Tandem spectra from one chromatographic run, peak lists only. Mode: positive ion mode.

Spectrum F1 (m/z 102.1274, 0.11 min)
60.0424, 100
60.0789, 26

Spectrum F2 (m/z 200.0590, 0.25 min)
98.9694, 100
116.9789, 40
134.9877, 26
158.0018, 22
139.9930, 14
195.0062, 13
177.0324, 13
195.0411, 11
71.9490, 11
56.9633, 8
176.0120, 8
176.9968, 7
152.9974, 7
54.9850, 4

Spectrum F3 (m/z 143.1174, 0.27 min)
101.1018, 100
59.0588, 96
102.0849, 59
84.0769, 58
60.0428, 23
101.0283, 13
125.1120, 10
71.0589, 9
125.0994, 9
57.0447, 6
85.0607, 6
97.0710, 5
101.0689, 4
126.0966, 4

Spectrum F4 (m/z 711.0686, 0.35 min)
338.0305, 100
336.0334, 52
444.0300, 48
340.0271, 36
446.0270, 34
497.0301, 27
499.0270, 27
391.0298, 19
285.0298, 18
442.0324, 13
283.0328, 12
177.0325, 12
393.0265, 9
179.0293, 8

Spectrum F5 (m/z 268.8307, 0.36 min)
186.9953, 100
104.9930, 89
112.8958, 17

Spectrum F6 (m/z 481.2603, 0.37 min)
136.9402, 100
316.9204, 73
218.9433, 67
300.9466, 64
453.2091, 33
234.9172, 17
382.9494, 11
398.9227, 8
284.9720, 6
481.2531, 6
202.9692, 5

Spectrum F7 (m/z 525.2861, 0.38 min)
136.9401, 100
236.9160, 89
334.8933, 89
416.8942, 80
514.8669, 78
234.9165, 73
218.9437, 64
292.8759, 62
278.8969, 60
318.9189, 59
220.9409, 58
138.9384, 52
316.9193, 51
442.9040, 42

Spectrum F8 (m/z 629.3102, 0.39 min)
629.3115, 100
585.2852, 58
300.9458, 30
464.9519, 29
284.9710, 24
136.9396, 18
546.9539, 16
448.9771, 14
530.9802, 13
218.9428, 12
202.9686, 9
234.9162, 7
292.8767, 6
382.9475, 6

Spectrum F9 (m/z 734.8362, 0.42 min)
316.9193, 100
594.8745, 93
496.8985, 79
234.9171, 61
292.8752, 54
692.8521, 52
218.9433, 47
734.8358, 44
554.8556, 41
332.8918, 38
136.9399, 37
414.8953, 35
300.9445, 35
512.8727, 32

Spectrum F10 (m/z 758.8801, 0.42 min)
758.8788, 100
578.9007, 63
316.9194, 62
480.9254, 46
660.9059, 32
300.9447, 30
496.8993, 28
562.9304, 26
594.8751, 25
398.9230, 22
218.9420, 18
136.9395, 17
292.8753, 15
234.9174, 14

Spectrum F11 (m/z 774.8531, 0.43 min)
316.9190, 100
774.8589, 75
496.8997, 74
594.8755, 68
578.9012, 68
480.9242, 59
758.8814, 48
300.9455, 38
398.9225, 35
218.9424, 30
676.8754, 30
414.8967, 26
234.9163, 25
136.9404, 22

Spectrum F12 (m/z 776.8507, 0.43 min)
316.9184, 100
496.8983, 91
776.8555, 87
594.8754, 81
774.8570, 81
578.9003, 79
218.9424, 49
300.9431, 49
480.9296, 47
596.8741, 46
678.8724, 42
234.9154, 38
398.9249, 35
332.8940, 34

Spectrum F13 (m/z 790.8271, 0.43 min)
316.9201, 100
594.8745, 91
496.9008, 68
512.8746, 62
776.8578, 60
610.8505, 58
332.8954, 53
414.8997, 53
692.8568, 44
234.9169, 41
318.9196, 35
578.8971, 31
498.8983, 26
398.9214, 24

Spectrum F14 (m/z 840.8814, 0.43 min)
840.8838, 100
316.9198, 84
790.8264, 68
496.8990, 57
742.9069, 53
562.9264, 53
594.8723, 52
660.9102, 48
332.8987, 39
512.8752, 38
300.9449, 38
480.9268, 30
610.8585, 28
398.9288, 27

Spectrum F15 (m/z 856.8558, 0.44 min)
856.8608, 100
480.9238, 72
316.9200, 69
578.9036, 68
300.9475, 59
676.8847, 55
840.8858, 53
594.8747, 48
660.9067, 40
758.8752, 39
464.9558, 37
398.9251, 37
562.9248, 36
742.9147, 35

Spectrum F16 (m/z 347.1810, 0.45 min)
347.1825, 100
234.9146, 27
136.9397, 15
166.9489, 10
295.0099, 9
332.8942, 7
303.0311, 6
333.1639, 5
251.1022, 4
333.0470, 4
315.1195, 3
333.1478, 3
333.0753, 3
295.1416, 2

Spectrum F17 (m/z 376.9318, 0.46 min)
347.1820, 100
376.9328, 67
294.9301, 34
136.9401, 32
347.0218, 17
347.1529, 15
295.0117, 14
278.9499, 14
234.9158, 12
278.8969, 9
303.0302, 9
114.8945, 8
290.8823, 8
94.9306, 7

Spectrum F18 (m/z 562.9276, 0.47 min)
425.1328, 100
471.1601, 59
497.2321, 50
316.9190, 42
464.9539, 35
136.9394, 32
425.1632, 30
497.1763, 27
234.9190, 25
300.9456, 25
398.9203, 25
218.9441, 25
562.9328, 19
497.2176, 17

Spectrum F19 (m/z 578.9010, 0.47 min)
563.3145, 100
497.2317, 95
316.9149, 66
136.9414, 56
425.1314, 52
218.9409, 48
234.9146, 47
480.9213, 44
300.9478, 42
562.9301, 39
471.1613, 36
283.0450, 26
563.2818, 23
373.1772, 21

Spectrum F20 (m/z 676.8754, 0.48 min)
583.2529, 100
425.1319, 45
595.3492, 18
297.1264, 15
496.9036, 13
425.1578, 10
595.0702, 7
676.8737, 7
465.2274, 7
595.2715, 7
579.3766, 7
409.1593, 7
300.9445, 6
299.1315, 6

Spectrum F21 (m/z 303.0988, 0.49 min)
303.0990, 100
277.0822, 56
138.9373, 34
136.9396, 15
220.9382, 9
258.9333, 8
277.2117, 6
160.9001, 5
94.9286, 5
277.1398, 4
244.1470, 4
285.1993, 3
221.1091, 3
144.9270, 3

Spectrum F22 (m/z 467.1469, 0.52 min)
463.2635, 100
467.1431, 69
414.2991, 19
450.3192, 14
432.3137, 9
387.1798, 9
450.1470, 6
394.0890, 6
406.9559, 4

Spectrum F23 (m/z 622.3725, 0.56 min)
622.3719, 100
219.1727, 81
455.1679, 40
387.1816, 8
486.3633, 8
486.2800, 8
437.1941, 8
453.1655, 5
426.1420, 4

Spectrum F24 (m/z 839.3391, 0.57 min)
453.1665, 100
425.1354, 24
839.3375, 12

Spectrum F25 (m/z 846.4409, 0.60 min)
415.2093, 100
432.2357, 44
846.4368, 24
119.0855, 14
281.1377, 13
135.0802, 5

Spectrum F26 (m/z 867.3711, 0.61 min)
453.1656, 100
454.5533, 27
454.7203, 22
454.8795, 20
867.3659, 19
454.0581, 13
455.0555, 12
454.4087, 12
454.3793, 10
454.0775, 9
454.2430, 9
451.7218, 6

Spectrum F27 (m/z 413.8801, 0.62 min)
286.1440, 100
201.0543, 89
143.0489, 15
171.0449, 13
135.0444, 11
173.0602, 7
159.0434, 4

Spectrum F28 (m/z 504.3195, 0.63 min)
439.1960, 100
504.3208, 38
88.1127, 13
418.2177, 10
89.1155, 6
415.2108, 5

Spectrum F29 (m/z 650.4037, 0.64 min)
453.1642, 100
650.4009, 72
219.1728, 49
415.2082, 11
535.1648, 10
437.1940, 9

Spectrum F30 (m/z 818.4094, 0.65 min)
415.2098, 100
432.2362, 52
286.1425, 27
818.4181, 25
387.1882, 19
119.0847, 13
404.2125, 8
281.1363, 7

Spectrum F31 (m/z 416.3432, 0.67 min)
119.0859, 100
120.0891, 60
135.0800, 9
136.0833, 5

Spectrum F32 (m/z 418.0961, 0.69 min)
119.0852, 100
120.0887, 91
416.2140, 87
121.0922, 25
135.0800, 15
136.0828, 10
133.0644, 8
249.1102, 6
401.1928, 4

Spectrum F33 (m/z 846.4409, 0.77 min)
415.2104, 100
432.2374, 32
846.4398, 14
119.0861, 9
281.1382, 7

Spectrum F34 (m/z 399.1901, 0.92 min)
343.1299, 100
399.1925, 65
287.0670, 21
119.0847, 19
251.1259, 12
227.0443, 9
133.0651, 7
235.1474, 7
283.1096, 6
381.3186, 4
338.9697, 4

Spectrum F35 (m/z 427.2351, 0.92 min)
343.1290, 100
427.2348, 66
399.1921, 61
287.0670, 27
59.0621, 24
410.3197, 16
227.0471, 15
399.2559, 12
119.0850, 12
399.3347, 9
410.2859, 8
399.3063, 5
175.0150, 5
409.3288, 5

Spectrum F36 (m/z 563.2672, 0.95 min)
563.2646, 100
457.2478, 24
59.0627, 21
521.3153, 6
459.1748, 5
440.2711, 4
457.3495, 4
503.2968, 3
423.2347, 3
198.9889, 3
503.1233, 3
457.3174, 3
527.3176, 2
373.2290, 2

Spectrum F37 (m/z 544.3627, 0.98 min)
495.2123, 100
88.1128, 23
184.0724, 21
527.1871, 11
185.0762, 9
186.0773, 8
488.1099, 8
526.3167, 7
527.3902, 6
435.1582, 5
495.3300, 5
471.1187, 4

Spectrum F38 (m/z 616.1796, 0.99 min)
616.1769, 100
557.1636, 14
544.3297, 3
498.1501, 2
544.3596, 2
599.4314, 2
459.2799, 1
544.1743, 1
556.2737, 1
495.2166, 1
177.1103, 1
133.0860, 1
230.2476, 1

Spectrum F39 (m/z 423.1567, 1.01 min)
423.1543, 100
406.1622, 11
350.0988, 8
371.2004, 5
315.1318, 5
268.2628, 4
175.0141, 3
405.1712, 3
346.0190, 2
293.0292, 2
349.0958, 1
157.0976, 1
371.2780, 1
315.1500, 1

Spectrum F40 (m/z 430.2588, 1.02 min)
133.0644, 100
251.1268, 78
430.2546, 73
423.1532, 47
385.1995, 14
413.1992, 11
423.3294, 11
279.1204, 7
406.1628, 6
395.1871, 5
88.1130, 4
367.1912, 4
119.0850, 4

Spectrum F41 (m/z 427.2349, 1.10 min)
397.1993, 100
427.2362, 32
263.1277, 27
59.0624, 23
207.1016, 19
135.0807, 13
133.0652, 7
119.0841, 5

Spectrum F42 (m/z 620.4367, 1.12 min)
620.4332, 100
572.4355, 77
542.3248, 22
603.4011, 14
555.4133, 12
415.2531, 8
603.4250, 7
277.2158, 5
133.0854, 5
431.2177, 5
490.2911, 5
572.3642, 5
519.4044, 4
393.0801, 4

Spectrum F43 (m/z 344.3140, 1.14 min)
318.2998, 100
327.0785, 81
256.2633, 51
274.2750, 21
233.0348, 15
344.3107, 15
326.2460, 13
318.1147, 11
309.2197, 11
309.2793, 10
157.0979, 6
147.1157, 6
318.2166, 6
301.2238, 5

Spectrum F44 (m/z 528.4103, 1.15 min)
520.3378, 100
184.0727, 82
528.4108, 21
502.3323, 7
493.3869, 7
511.3865, 7
518.3218, 5

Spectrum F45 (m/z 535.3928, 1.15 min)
535.3932, 100
520.3370, 97
528.4081, 69
339.2481, 25
511.3858, 19
493.3866, 18
184.0735, 16
528.3223, 14
503.2287, 10
475.3780, 9
439.3580, 8
502.3260, 8
511.4260, 8
482.3836, 8

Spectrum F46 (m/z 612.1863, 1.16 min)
595.1629, 100
612.1870, 48
535.3978, 28
539.0999, 20
335.1771, 13
279.1140, 13
520.3354, 12
223.0526, 7
271.2075, 6
339.2507, 6

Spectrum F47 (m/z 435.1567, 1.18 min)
435.1544, 100
419.1822, 48
398.3224, 12
398.2031, 9
375.1782, 2
419.3115, 2
263.1344, 2

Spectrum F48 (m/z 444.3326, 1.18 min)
435.1548, 100
444.3294, 34
427.3025, 34
419.1842, 26
315.1821, 19
399.2519, 14
399.2073, 13
398.1982, 6
391.3145, 6
165.0900, 5
119.0865, 5
435.2981, 5
133.0863, 5

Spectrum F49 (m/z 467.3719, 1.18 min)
427.3027, 100
444.3297, 76
435.1548, 74
467.3688, 46
449.3663, 37
315.1809, 34
399.2051, 26
431.3495, 26
413.3369, 23
403.3565, 19
399.2527, 18
398.3247, 15
419.1853, 13
444.2555, 11

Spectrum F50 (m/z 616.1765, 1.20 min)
568.3369, 100
616.1736, 72
184.0725, 30
550.3295, 11
557.1602, 7

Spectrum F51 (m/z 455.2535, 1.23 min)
59.0625, 100
455.2531, 61
424.3433, 30
423.3371, 16
440.3596, 9
119.0864, 7
440.3187, 7
440.2630, 7
437.3589, 7
367.3524, 5
440.2935, 5
395.3534, 4

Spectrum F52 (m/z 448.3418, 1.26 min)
448.3426, 100
425.3437, 24
426.3483, 19
85.0292, 4
409.2824, 3
144.1023, 2
413.2930, 2
60.0857, 1
426.2408, 1
133.1025, 1

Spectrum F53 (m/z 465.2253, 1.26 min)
448.3416, 100
465.2224, 44
405.1677, 22
426.3457, 10
425.3474, 10
448.3757, 5

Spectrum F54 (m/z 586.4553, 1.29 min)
582.2935, 100
586.4511, 40
558.2922, 26
523.2201, 22
415.2538, 12
499.2204, 5
133.0855, 4
569.4246, 4

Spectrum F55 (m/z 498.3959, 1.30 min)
371.1964, 100
498.3976, 57
327.2002, 39
159.0211, 16
133.0853, 14
215.0839, 11
481.3810, 8
370.0390, 5
177.1115, 4

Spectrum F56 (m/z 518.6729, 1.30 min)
371.1968, 100
498.4024, 80
327.2008, 48
184.0719, 37
498.3367, 26
473.2008, 17
498.3689, 17
481.3663, 13
371.2278, 11
501.4095, 9
498.4341, 9
119.0870, 7
516.3002, 7
465.3754, 6

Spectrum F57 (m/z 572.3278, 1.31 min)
523.3474, 100
572.3348, 81
184.0732, 69
520.3380, 16
502.3298, 10
505.3438, 6
185.0763, 6
186.0778, 5
523.2698, 4

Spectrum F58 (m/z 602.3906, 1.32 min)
544.3391, 100
520.3383, 90
184.0723, 33
602.3934, 9
502.3262, 8
578.3869, 7
526.3295, 6
104.1075, 4

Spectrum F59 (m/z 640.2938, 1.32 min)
618.3059, 100
558.2864, 31
544.3360, 18
640.2883, 16
502.2630, 12
499.2169, 8
337.2060, 7
473.1962, 7
618.1806, 6
542.3251, 5
537.1939, 5
520.3393, 4

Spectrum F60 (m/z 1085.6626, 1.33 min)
1085.6537, 100
1061.6526, 47
542.3211, 17
566.3210, 7
483.2466, 3

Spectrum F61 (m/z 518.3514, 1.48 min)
459.2480, 100
313.2735, 39
146.9816, 25

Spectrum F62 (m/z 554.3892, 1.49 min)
496.3394, 100
184.0730, 53
520.3377, 19
554.3929, 10

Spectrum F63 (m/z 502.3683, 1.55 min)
400.3414, 100
443.2748, 93
450.3570, 60
485.3479, 41
359.2054, 17
399.2513, 14
104.1073, 11
313.2734, 10
161.0194, 7
361.2714, 7
500.7396, 6
165.0896, 6
133.0877, 5
433.1430, 5

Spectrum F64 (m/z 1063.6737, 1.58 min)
1063.6678, 100
644.4933, 56
459.2796, 12
518.3192, 9
568.3348, 8
627.4684, 3

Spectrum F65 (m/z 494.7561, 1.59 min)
184.0724, 100
478.3345, 9

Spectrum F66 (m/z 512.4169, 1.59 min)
512.4154, 100
184.0736, 53
327.2017, 49
133.0859, 14
495.3874, 11
125.0001, 8
313.2737, 8
478.3282, 7
89.0601, 6
177.1115, 5
496.3377, 5

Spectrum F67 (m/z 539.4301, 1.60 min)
522.3541, 100
184.0735, 98
521.4252, 12
504.3422, 8
539.4302, 5
504.4100, 4
503.4076, 4

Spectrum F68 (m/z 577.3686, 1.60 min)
577.3702, 100
556.4407, 42
371.2277, 19
521.4194, 4
539.4125, 2
498.3404, 2
177.1113, 2
133.0863, 2

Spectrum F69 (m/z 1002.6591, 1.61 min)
1002.6586, 100
991.6698, 77
496.3387, 24
992.6730, 20
594.3057, 17
518.3209, 12
534.2887, 5
497.3395, 3

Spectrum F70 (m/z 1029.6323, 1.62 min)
1029.6259, 100
1013.6503, 45
534.2937, 27
518.3196, 19
459.2469, 5
475.2210, 2
1002.6567, 2

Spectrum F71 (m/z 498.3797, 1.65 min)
184.0736, 100
480.3353, 56
185.0765, 46
186.0778, 34
104.1079, 24
105.1109, 9
124.9997, 7
496.7559, 6
315.2801, 5
86.0975, 4

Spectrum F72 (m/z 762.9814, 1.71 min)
762.9809, 100
517.3699, 55
104.1075, 9
515.3146, 8
478.3265, 7
517.3138, 7
496.3378, 5
515.8132, 3
534.2894, 3
518.3242, 3

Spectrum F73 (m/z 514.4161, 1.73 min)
514.4216, 100
329.2075, 20
328.2046, 17
497.3972, 16
327.2007, 7
133.0860, 7
443.3892, 5
479.4086, 4
177.1124, 3
134.0882, 3
461.4012, 3
89.0602, 2
178.1157, 2
135.0904, 2

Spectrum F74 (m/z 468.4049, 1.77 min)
283.1753, 100
451.3616, 40
133.0857, 21
177.1116, 12
89.0606, 12
429.3157, 5

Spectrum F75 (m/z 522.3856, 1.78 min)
184.0732, 100
504.3446, 69
104.1080, 23
339.2895, 9
125.0000, 8
520.6862, 7
86.0978, 5
258.1096, 5
445.2706, 4

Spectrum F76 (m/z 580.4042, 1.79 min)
522.3550, 100
184.0728, 13
580.4074, 12
572.3695, 10
504.3439, 5

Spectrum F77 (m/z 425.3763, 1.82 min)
408.3389, 100
239.1481, 93
240.1509, 66
133.0852, 28
89.0601, 16
134.0889, 10
385.2875, 9
177.1112, 7
178.1150, 6
323.2269, 6
149.0233, 5
195.1219, 4

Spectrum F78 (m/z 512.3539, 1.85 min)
184.0735, 100
510.3538, 94
512.3593, 49
495.4031, 11
492.3435, 8
185.0758, 7
186.0779, 6
477.3947, 5

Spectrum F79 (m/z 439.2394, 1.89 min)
337.2050, 100
319.1944, 40
379.2167, 22
325.2107, 12
435.1665, 10
135.0788, 6
379.2502, 6
229.0019, 5
133.0646, 4

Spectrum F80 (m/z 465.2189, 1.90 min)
337.2040, 100
235.1479, 42
331.1458, 20
439.2490, 18
319.1955, 15
379.2150, 12
220.1234, 12
465.2158, 10
237.1625, 8
379.2514, 7
435.1685, 7
448.3461, 7
119.0860, 6
259.0146, 5

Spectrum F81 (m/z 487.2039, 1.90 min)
487.1977, 100
235.1481, 25
337.2050, 16
219.0529, 15
220.1249, 12
353.1271, 10
465.1738, 9
379.2513, 8
412.3192, 6
237.1627, 6
331.1489, 6
465.2122, 6
319.1926, 6
299.1165, 5

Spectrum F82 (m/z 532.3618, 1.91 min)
473.2627, 100
523.3583, 49
184.0736, 14
327.2887, 11
146.9807, 9
104.1079, 9
505.3458, 6

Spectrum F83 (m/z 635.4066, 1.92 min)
635.4111, 100
614.4811, 45
415.2526, 15
133.0859, 2
177.1120, 2

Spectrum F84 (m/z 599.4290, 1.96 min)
572.4630, 100
337.2036, 33
572.3692, 30
599.4316, 21
373.2339, 13
372.2324, 12
319.1938, 11
512.3600, 8
470.2236, 8
184.0738, 7
555.4351, 7
526.2869, 6
371.2285, 5
219.1741, 5

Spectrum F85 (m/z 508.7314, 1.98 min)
504.3397, 100
445.2694, 71
482.3582, 47
184.0729, 4

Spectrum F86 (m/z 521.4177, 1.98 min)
504.3414, 100
445.2661, 71
465.1801, 68
510.3535, 43
521.4182, 39
482.3599, 35
503.4021, 28
401.2005, 24
504.2597, 23
184.0740, 22
259.0137, 20
213.0518, 14
473.2640, 14
508.3768, 14

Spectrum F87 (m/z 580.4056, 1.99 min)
575.4112, 100
522.3521, 51
184.0730, 11
570.4566, 6
580.4075, 5

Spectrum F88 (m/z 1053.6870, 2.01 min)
1053.6838, 100
619.4355, 26
532.3351, 14
544.3360, 7
533.3397, 7
473.2619, 1
591.3890, 1
485.2617, 1

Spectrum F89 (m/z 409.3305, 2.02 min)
336.3243, 100
409.3318, 67
319.2929, 65
301.2865, 35
336.1901, 19
179.1478, 14
392.2891, 10
123.0831, 10
151.0748, 10
131.0841, 9
177.0937, 9
195.1000, 7
149.0249, 7
195.1286, 5

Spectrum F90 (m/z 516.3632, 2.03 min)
184.0737, 100
516.3621, 77
510.3548, 53
457.2892, 29
492.3449, 24
327.2902, 13
125.0003, 8

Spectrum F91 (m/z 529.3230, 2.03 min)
516.3615, 100
457.2899, 53
492.3454, 27
329.2064, 21
330.2087, 16
104.1066, 14
327.2907, 14
510.3530, 12
512.4108, 9
328.2019, 8
433.2696, 7
133.0849, 6
489.2261, 5
470.2896, 5

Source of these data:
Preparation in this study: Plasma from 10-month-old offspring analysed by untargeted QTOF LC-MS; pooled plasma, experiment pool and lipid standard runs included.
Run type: pooled QC
Title: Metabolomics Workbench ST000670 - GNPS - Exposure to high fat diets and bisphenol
